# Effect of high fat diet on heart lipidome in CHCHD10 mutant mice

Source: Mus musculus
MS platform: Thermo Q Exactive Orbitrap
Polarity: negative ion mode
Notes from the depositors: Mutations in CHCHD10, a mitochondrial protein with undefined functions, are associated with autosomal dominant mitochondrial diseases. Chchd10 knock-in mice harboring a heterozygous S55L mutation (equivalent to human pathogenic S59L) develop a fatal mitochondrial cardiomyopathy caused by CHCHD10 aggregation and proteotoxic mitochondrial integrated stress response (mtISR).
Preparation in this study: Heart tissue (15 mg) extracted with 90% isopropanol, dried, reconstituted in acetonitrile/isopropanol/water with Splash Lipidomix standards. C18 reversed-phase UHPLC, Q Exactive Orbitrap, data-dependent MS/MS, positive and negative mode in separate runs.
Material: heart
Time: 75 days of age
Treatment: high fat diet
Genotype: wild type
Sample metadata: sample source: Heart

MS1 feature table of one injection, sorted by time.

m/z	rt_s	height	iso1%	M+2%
1577.114	1153	4.9e5	61	-
1560.134	1153	4.4e5	94	60
1584.133	1153	2.8e5	104	-
840.575	1153	2.2e5	-	-
210.388	1153	1.8e5	-	-
209.680	1153	7.2e4	-	-
209.676	1153	6.0e4	-	-
712.528	1154	5.5e5	40	-
818.531	1154	5.1e5	50	-
1572.076	1154	4.9e5	105	51
775.099	1154	4.9e5	144	-
859.518	1154	4.2e5	-	-
904.506	1154	3.9e5	55	-
961.479	1154	3.7e5	61	-
922.476	1154	2.0e5	-	-
210.383	1154	1.2e5	-	-
340.203	1154	6.0e4	-	-
858.506	1155	3.9e5	-	-
789.554	1155	2.7e5	-	-
872.521	1155	2.7e5	-	-
215.009	1155	2.1e5	-	-
593.533	1155	1.2e5	-	-
961.626	1156	2.4e5	-	-
822.564	1156	1.2e5	-	-
1133.707	1157	2.2e5	78	-
910.522	1157	1.9e5	-	-
747.516	1157	1.4e5	-	-
562.520	1159	2.4e5	40	-
676.512	1159	2.2e5	-	-
1339.072	1159	2.0e5	-	-
297.153	1159	1.9e5	-	-
301.166	1159	1.2e5	-	-
841.578	1159	9.8e4	-	-
598.498	1160	6.1e5	-	-
900.619	1160	2.7e5	-	-
1580.160	1160	2.4e5	87	-
833.596	1160	2.0e5	-	-
898.581	1160	1.9e5	-	-
524.278	1160	1.1e5	-	-
723.514	1160	1.1e5	-	-
